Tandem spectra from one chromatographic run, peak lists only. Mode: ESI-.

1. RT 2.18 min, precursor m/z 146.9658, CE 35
- dominant (over 33%): 61.9880
- minor (up to 8%): 59.0135

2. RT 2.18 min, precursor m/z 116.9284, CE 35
- dominant (over 33%): 73.0292
- minor (up to 8%): 99.0084, 99.9254, 116.9282

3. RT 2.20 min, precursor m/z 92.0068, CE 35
- dominant (over 33%): 50.7971, 60.5486, 62.2508, 69.4664, 85.4001

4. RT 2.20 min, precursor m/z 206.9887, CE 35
- dominant (over 33%): 118.9925, 139.0009, 162.9826
- intermediate (8 to 33%): 69.9264, 73.0291, 75.0027, 101.9406, 105.8452, 127.8697, 162.9249

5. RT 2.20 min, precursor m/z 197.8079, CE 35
- dominant (over 33%): 61.9880, 160.8416, 162.8387
- intermediate (8 to 33%): 59.0658, 76.0827, 91.9118, 107.9067, 123.0977, 126.0477, 143.1567, 150.0152, 197.8077

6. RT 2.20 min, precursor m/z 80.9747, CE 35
- dominant (over 33%): 52.2025, 56.7414, 59.2929, 61.3624, 62.0772, 71.0391

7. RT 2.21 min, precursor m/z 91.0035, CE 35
- dominant (over 33%): 50.5140, 64.0089, 73.7778, 80.5906, 85.5443

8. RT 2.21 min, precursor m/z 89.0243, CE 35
- dominant (over 33%): 89.0241
- intermediate (8 to 33%): 53.7811, 54.1281, 65.4339, 77.0723

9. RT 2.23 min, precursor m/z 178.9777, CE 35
- dominant (over 33%): 90.9978, 134.9875
- intermediate (8 to 33%): 50.9801, 75.0788, 89.0984, 98.0827, 113.1265

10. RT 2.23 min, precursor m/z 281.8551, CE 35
- dominant (over 33%): 127.8699, 129.8669, 164.8358, 243.8813
- intermediate (8 to 33%): 75.0457, 92.0625, 143.8290, 149.9816, 149.9977, 150.0062, 150.0147, 165.0619, 219.8454, 220.1961, 242.1644

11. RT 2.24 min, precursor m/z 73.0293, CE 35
- dominant (over 33%): 53.1348, 67.6393

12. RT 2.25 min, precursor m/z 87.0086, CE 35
- dominant (over 33%): 51.4223, 54.3774, 56.9095, 70.5557, 72.4432, 73.0051, 77.2255

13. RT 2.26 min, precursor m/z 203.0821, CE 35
- dominant (over 33%): 71.0661, 106.0777, 118.0221, 123.8769, 125.1423, 139.1653, 142.8326

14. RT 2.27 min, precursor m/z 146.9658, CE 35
- dominant (over 33%): 61.9881

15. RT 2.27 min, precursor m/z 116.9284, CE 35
- dominant (over 33%): 73.0292
- intermediate (8 to 33%): 99.9254, 116.9282
- minor (up to 8%): 99.0085

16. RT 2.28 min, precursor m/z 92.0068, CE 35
- dominant (over 33%): 72.9927

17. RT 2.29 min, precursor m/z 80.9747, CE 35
- dominant (over 33%): 53.0746, 60.3752, 64.7686, 66.5577

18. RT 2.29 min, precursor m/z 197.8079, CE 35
- dominant (over 33%): 61.9880, 162.8387
- intermediate (8 to 33%): 91.9117, 96.1150, 101.0407, 107.9067, 160.8414, 197.8078
- minor (up to 8%): 58.9132

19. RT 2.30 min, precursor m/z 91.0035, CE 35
- dominant (over 33%): 52.4310, 55.3470, 58.5777, 67.4618, 73.6619, 74.6234, 74.7755, 75.2757, 80.8948, 83.3223

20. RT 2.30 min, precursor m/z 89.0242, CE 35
- dominant (over 33%): 89.0240
- intermediate (8 to 33%): 51.6590, 51.9181, 52.0928, 54.1589, 58.4373, 64.4669, 65.6538, 78.0227, 80.3391, 86.7075

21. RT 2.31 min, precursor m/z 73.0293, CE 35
- dominant (over 33%): 59.9683, 60.0884, 61.1462

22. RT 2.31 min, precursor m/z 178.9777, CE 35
- dominant (over 33%): 90.9978, 134.9874
- intermediate (8 to 33%): 94.9925, 103.8939, 131.0800, 176.9625, 178.9768

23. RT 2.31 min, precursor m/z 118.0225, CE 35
- dominant (over 33%): 73.0292, 100.9256
- intermediate (8 to 33%): 74.0323, 86.9827, 112.9940

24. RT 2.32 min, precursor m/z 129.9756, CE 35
- dominant (over 33%): 61.9880
- minor (up to 8%): 54.4928, 69.5813, 82.2095

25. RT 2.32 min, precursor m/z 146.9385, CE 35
- dominant (over 33%): 61.9880

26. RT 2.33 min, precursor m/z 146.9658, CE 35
- dominant (over 33%): 61.9881

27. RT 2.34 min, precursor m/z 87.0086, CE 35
- dominant (over 33%): 50.5397, 56.5161, 63.1644, 67.2287, 67.8967, 71.6321

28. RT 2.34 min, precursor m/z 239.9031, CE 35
- dominant (over 33%): 59.5293, 69.3752, 74.7811, 78.3871, 93.5531, 128.8889, 151.9227, 154.6139, 173.5558, 176.4938, 215.3864

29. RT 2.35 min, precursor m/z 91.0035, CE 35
- dominant (over 33%): 52.7795, 54.3651, 58.4416, 58.9041, 75.3448

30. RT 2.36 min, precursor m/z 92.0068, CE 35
- dominant (over 33%): 50.9989, 59.5430, 63.9912, 67.4788, 67.4868, 79.2597, 80.1352, 80.4640, 81.2198, 81.7219

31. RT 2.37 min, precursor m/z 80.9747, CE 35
- dominant (over 33%): 58.6901, 62.7002, 62.8919, 63.5042, 80.9746

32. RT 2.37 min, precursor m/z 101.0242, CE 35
- dominant (over 33%): 50.0456, 57.1678, 63.4354, 63.5862, 64.7644, 78.2756, 86.6164, 87.4198, 94.6225, 95.6650, 95.6687

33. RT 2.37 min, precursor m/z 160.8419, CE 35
- dominant (over 33%): 54.2541, 74.7768, 75.7946, 79.7795, 96.5406, 154.5802, 158.5004, 160.8418
- intermediate (8 to 33%): 89.4539

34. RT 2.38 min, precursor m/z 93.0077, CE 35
- dominant (over 33%): 53.4228, 56.9700, 64.5757, 65.7680, 66.0521

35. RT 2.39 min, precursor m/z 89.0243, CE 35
- dominant (over 33%): 89.0241
- intermediate (8 to 33%): 61.5606, 65.7871, 66.5288, 79.3346

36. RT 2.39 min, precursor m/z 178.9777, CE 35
- dominant (over 33%): 90.9978, 134.9875
- intermediate (8 to 33%): 121.8431, 177.1947, 178.9775

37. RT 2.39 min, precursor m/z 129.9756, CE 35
- dominant (over 33%): 61.9880

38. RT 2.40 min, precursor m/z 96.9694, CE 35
- dominant (over 33%): 78.9587, 79.9570
- minor (up to 8%): 63.0547, 83.8861

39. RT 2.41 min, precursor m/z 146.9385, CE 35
- dominant (over 33%): 61.9881

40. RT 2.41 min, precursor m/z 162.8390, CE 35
- dominant (over 33%): 122.0805, 149.9916, 149.9978, 162.8385
- intermediate (8 to 33%): 61.9878, 103.0921, 126.0312, 146.0779, 150.0102

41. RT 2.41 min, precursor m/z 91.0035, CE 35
- dominant (over 33%): 51.5015, 55.7637, 57.2527, 65.8948, 81.5979, 82.3326, 88.4717

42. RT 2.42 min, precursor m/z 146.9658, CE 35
- dominant (over 33%): 61.9880

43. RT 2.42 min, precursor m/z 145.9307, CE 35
- dominant (over 33%): 61.9879
- intermediate (8 to 33%): 51.8543, 52.6110, 56.6210, 57.6498, 59.3942, 79.9009, 94.1931, 121.8636

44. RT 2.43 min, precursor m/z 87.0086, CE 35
- dominant (over 33%): 77.0677, 84.0292

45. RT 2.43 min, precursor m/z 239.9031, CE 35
- dominant (over 33%): 52.6507, 73.3727, 78.8640, 82.2003, 96.6336, 115.1829, 122.5040, 159.0077, 194.7151, 221.9590

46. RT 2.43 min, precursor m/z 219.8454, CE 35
- dominant (over 33%): 129.8663, 168.8300, 192.1293, 219.8455

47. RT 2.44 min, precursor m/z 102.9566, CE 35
- dominant (over 33%): 50.1099, 58.8093, 78.8495, 78.8728, 79.7517, 82.2574

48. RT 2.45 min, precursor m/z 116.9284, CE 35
- dominant (over 33%): 99.9254, 116.9281
- intermediate (8 to 33%): 73.0292
- minor (up to 8%): 59.0135, 75.0080, 86.0600, 99.0077

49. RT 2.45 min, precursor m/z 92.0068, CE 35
- dominant (over 33%): 50.2303, 68.0099, 68.2837, 69.3319, 80.2262, 83.1442

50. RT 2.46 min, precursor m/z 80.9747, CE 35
- dominant (over 33%): 63.1660, 70.3788

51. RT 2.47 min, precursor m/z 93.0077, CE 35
- dominant (over 33%): 50.9236, 58.8486, 61.5176, 64.5969, 70.0378

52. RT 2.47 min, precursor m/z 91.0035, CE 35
- dominant (over 33%): 50.6288, 53.6029, 58.9659, 61.4658, 66.2198, 73.6152, 74.4638, 83.0552

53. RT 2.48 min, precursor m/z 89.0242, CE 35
- dominant (over 33%): 89.0241
- intermediate (8 to 33%): 59.2711, 60.7054, 61.3047, 64.0419, 73.5454, 74.0401, 75.2211, 75.6266, 79.7745

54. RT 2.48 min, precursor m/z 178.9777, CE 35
- dominant (over 33%): 90.9978, 134.9877
- intermediate (8 to 33%): 101.1291, 130.8353, 153.8861, 161.1243, 178.9775
- minor (up to 8%): 57.0880

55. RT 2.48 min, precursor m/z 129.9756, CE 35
- dominant (over 33%): 61.9880
- minor (up to 8%): 92.1936

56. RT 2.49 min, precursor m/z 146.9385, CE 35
- dominant (over 33%): 61.9880

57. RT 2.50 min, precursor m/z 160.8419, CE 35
- dominant (over 33%): 149.9886, 160.8416
- intermediate (8 to 33%): 58.0221, 84.0539, 146.0553

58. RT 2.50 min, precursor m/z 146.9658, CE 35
- dominant (over 33%): 61.9880

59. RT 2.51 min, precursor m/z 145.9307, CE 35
- dominant (over 33%): 61.9879, 63.0054, 85.0683, 99.9806

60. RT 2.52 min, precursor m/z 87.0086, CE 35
- dominant (over 33%): 59.1285, 61.6628

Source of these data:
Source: Vibrio cholerae
MS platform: Thermo Fusion Orbitrap
Study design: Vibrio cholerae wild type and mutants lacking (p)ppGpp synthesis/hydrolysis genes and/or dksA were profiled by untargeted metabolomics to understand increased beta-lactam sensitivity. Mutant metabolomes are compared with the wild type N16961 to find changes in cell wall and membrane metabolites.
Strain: N16961 background
Method: rp neg
Material: bacterial cells
Sample: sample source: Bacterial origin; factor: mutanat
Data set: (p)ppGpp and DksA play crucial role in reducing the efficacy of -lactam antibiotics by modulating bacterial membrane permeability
